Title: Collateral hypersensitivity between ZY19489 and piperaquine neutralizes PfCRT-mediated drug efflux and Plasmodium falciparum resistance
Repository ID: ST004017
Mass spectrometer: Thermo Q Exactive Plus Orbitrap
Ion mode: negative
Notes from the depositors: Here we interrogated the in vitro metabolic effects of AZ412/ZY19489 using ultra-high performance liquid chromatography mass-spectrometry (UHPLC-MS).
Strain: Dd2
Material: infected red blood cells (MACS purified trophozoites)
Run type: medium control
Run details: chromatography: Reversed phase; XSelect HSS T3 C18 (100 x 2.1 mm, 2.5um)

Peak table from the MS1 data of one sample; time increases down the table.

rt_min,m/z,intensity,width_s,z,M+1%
1.45,284.259,4.9e5,78,-,-
1.45,322.187,2.7e5,283,1,17
1.45,442.068,2.6e5,7,1,14
1.45,248.187,2.0e5,284,1,14
1.45,340.198,1.6e5,282,-,-
1.45,142.124,1.1e5,317,-,-
1.45,302.197,9.7e4,79,-,-
1.45,415.108,7.0e4,5,-,-
1.45,268.155,6.2e4,320,-,-
1.46,251.101,1.4e5,5,-,-
1.46,524.071,1.3e5,8,1,19
1.46,262.166,1.3e5,284,-,-
1.46,333.105,9.3e4,5,-,-
1.46,346.050,7.0e4,8,-,-
1.46,186.052,7.0e4,13,-,-
1.50,182.043,1.3e5,9,-,-
1.51,141.014,8.2e4,7,-,-
1.54,141.020,1.0e5,8,-,-
1.60,300.254,8.7e4,294,-,-
1.61,278.065,6.4e4,4,-,-
1.63,196.061,3.3e5,6,1,11
1.64,280.078,4.6e5,9,1,11
1.64,362.081,1.8e5,9,1,14
1.64,266.062,9.2e4,10,-,-
1.66,184.059,4.8e5,8,1,8
1.66,419.139,9.7e4,7,1,16
1.67,312.166,7.3e4,9,-,-
1.67,323.120,6.5e4,7,-,-
1.68,394.193,2.2e5,5,1,16
1.68,116.074,9.2e4,6,-,-
1.68,214.049,7.6e4,8,-,-
1.68,533.254,6.4e4,5,-,-
1.69,337.136,3.3e5,6,-,-
1.69,199.078,1.9e5,8,-,-
1.69,116.074,1.1e5,4,1,16
1.69,476.196,9.2e4,5,-,-
1.69,116.081,7.3e4,5,-,-
1.69,118.076,6.3e4,6,-,-
1.79,140.108,4.3e5,303,-,-
1.80,85.029,1.0e5,224,-,-
1.80,291.007,8.7e4,16,-,-
1.85,142.095,6.3e4,330,-,-
1.86,299.006,7.0e4,21,-,-
1.98,250.129,7.4e4,284,-,-
2.06,216.031,1.7e5,9,-,-
2.06,312.050,7.6e4,8,-,-
2.07,230.047,5.4e5,8,1,8
2.07,156.078,1.9e5,7,1,8
2.08,297.095,6.5e4,6,-,-
2.09,319.077,2.6e5,6,1,10
2.10,168.066,5.9e5,10,1,8
2.22,154.087,1.5e5,321,-,-
2.22,190.108,8.7e4,287,-,-
2.31,95.025,4.8e5,8,-,-
2.32,217.003,3.6e5,49,-,-
2.32,155.002,6.6e4,50,-,-
2.32,158.939,6.2e4,28,-,-
2.35,202.987,8.9e4,25,-,-
2.47,300.127,1.2e5,24,1,11
2.47,249.978,8.6e4,29,-,-
2.51,159.939,7.2e4,19,-,-
2.52,170.082,1.5e5,22,-,-
2.55,130.084,8.3e4,3,-,-
2.55,130.076,7.8e4,2,-,-
2.57,310.138,1.4e5,4,1,14
2.61,261.182,5.0e5,6,1,15
2.61,576.283,6.6e4,6,1,31
2.62,430.223,9.0e4,8,1,19
2.62,215.065,7.5e4,7,-,-
2.64,436.240,1.0e5,8,-,-
2.64,130.072,7.3e4,3,-,-
2.65,184.134,1.0e5,25,-,-
2.65,130.102,6.2e4,8,-,-
2.67,212.090,4.8e5,25,1,10
2.70,288.076,8.7e4,14,-,-
2.72,198.075,1.0e5,10,-,-
2.72,300.127,7.5e4,6,-,-
2.73,217.003,2.2e5,7,1,8
2.78,130.097,8.2e4,4,-,-
2.79,130.085,1.6e5,4,-,-
2.80,130.089,2.1e5,9,-,-
2.80,130.072,8.2e4,6,-,-
2.81,215.065,1.0e5,7,-,-
2.81,436.240,1.0e5,9,1,20
2.81,100.934,8.7e4,117,-,-
2.81,117.929,8.4e4,204,-,-
2.82,226.075,2.3e5,9,1,6
2.82,131.084,1.3e5,8,1,10
2.82,430.223,1.0e5,7,1,21
2.83,144.066,8.3e4,288,-,-
2.84,359.150,7.2e4,10,-,-
2.88,130.098,6.9e4,3,-,-
2.91,333.143,2.5e5,5,1,17
2.92,311.161,2.6e5,6,-,-
2.97,163.040,8.2e4,9,-,-
3.00,164.035,9.8e4,8,-,-
3.00,276.054,9.4e4,10,-,-
3.00,180.062,8.1e4,7,-,-
3.03,262.069,2.2e5,11,1,14
3.03,248.054,6.6e4,11,-,-
3.14,174.113,2.4e5,305,-,-
3.14,234.135,2.4e5,304,-,-
3.14,309.211,9.9e4,284,-,-
3.17,168.066,1.4e5,10,-,-
3.19,158.939,9.4e4,58,-,-
3.19,202.987,6.5e4,28,-,-
3.22,170.082,1.6e5,236,-,-
3.27,300.127,8.9e4,26,-,-
3.28,127.001,6.6e4,31,-,-
3.54,228.049,1.8e5,32,1,9
3.54,168.028,1.1e5,32,-,-
3.54,204.942,8.0e4,13,-,-
3.54,337.063,6.5e4,11,-,-
3.55,160.935,5.3e5,52,-,-
3.55,315.081,5.0e5,8,1,12
3.55,128.035,2.9e5,9,1,6
3.55,102.056,2.1e5,13,-,-
3.55,159.939,1.4e5,53,-,-
3.55,244.014,6.7e4,32,-,-
3.56,245.971,1.1e5,7,-,-
3.56,293.099,7.6e4,7,-,-
3.59,301.065,2.6e5,9,-,-
4.05,142.087,1.9e5,312,1,8
4.05,231.955,1.0e5,9,-,-
4.06,214.033,1.8e5,36,1,6
4.06,186.077,1.4e5,8,-,-
4.06,115.004,1.3e5,10,-,-
4.06,114.020,1.2e5,16,-,-
4.06,229.998,6.7e4,35,-,-
4.06,442.069,6.6e4,9,-,-
4.06,265.068,6.5e4,7,-,-
4.08,88.040,1.8e5,11,-,-
4.09,132.033,8.7e4,6,-,-
4.55,127.001,7.5e4,106,-,-
4.57,219.077,3.4e5,7,1,13
4.60,141.056,2.2e5,350,-,-
4.72,135.045,2.4e5,357,-,-
4.72,149.061,1.0e5,354,-,-
4.83,155.002,8.4e4,111,-,-
4.84,116.928,5.0e5,12,-,-
5.14,300.127,1.2e5,86,-,-
5.16,116.928,4.7e5,12,-,-
5.21,425.081,5.3e5,5,1,12
5.22,447.062,6.2e4,6,-,-
5.28,116.928,4.4e5,5,-,-
5.31,274.104,9.5e4,6,-,-
5.32,217.003,3.9e5,109,-,-
5.39,234.976,6.2e4,109,-,-
5.43,116.928,4.7e5,23,-,-
5.48,184.098,8.3e4,263,-,-
5.55,186.052,1.3e5,5,-,-
5.60,167.997,4.0e5,10,1,4
5.63,242.140,1.4e5,322,-,-
5.64,224.129,9.8e4,243,-,-
5.66,185.155,1.6e5,336,-,-
5.66,213.186,1.4e5,331,-,-
5.66,241.217,8.5e4,237,-,-
5.71,143.108,1.8e5,343,1,11
5.72,157.123,3.7e5,338,-,-
5.72,255.233,2.7e5,256,-,-
5.72,171.139,2.2e5,339,-,-
5.73,199.170,2.0e5,334,-,-
5.80,202.987,1.0e5,105,-,-
5.84,244.155,7.4e4,304,-,-
5.88,190.051,2.3e5,6,1,10
5.89,207.967,6.6e4,113,-,-
5.91,249.978,1.7e5,114,-,-
5.93,201.802,5.0e5,2,-,-
5.93,257.819,1.7e5,28,-,-
5.93,255.822,1.6e5,28,-,-
5.94,223.849,1.5e5,29,-,-
5.94,171.041,7.3e4,4,-,-
5.95,221.852,2.6e5,29,-,-
5.96,219.855,1.7e5,29,-,-
5.97,179.840,2.0e5,22,-,-
5.98,253.101,4.0e5,54,1,10
5.98,146.032,3.6e5,59,-,-
5.98,181.837,2.1e5,22,-,-
5.98,239.129,1.4e5,338,-,-
5.98,177.845,1.3e5,27,-,-
5.98,174.957,8.2e4,28,-,-
5.98,183.834,8.1e4,17,-,-
5.98,225.934,7.0e4,26,-,-
5.98,148.029,6.4e4,31,-,-
5.99,420.227,2.7e5,60,1,17
6.00,144.035,5.4e5,56,-,-
6.00,364.164,3.8e5,52,1,12
6.00,256.160,2.7e5,31,1,14
6.00,418.230,2.0e5,60,1,16
6.01,362.167,3.0e5,31,1,12
6.01,257.095,1.3e5,31,-,-
6.39,160.842,1.6e5,60,-,-
6.40,193.816,3.5e5,41,-,-
6.40,162.839,1.4e5,60,-,-
6.40,196.811,1.3e5,43,-,-
6.42,203.799,6.4e4,41,-,-
6.46,200.048,5.8e5,7,1,10
6.46,134.895,5.1e5,10,-,-
6.46,198.808,1.7e5,41,-,-
6.46,136.892,1.5e5,10,-,-
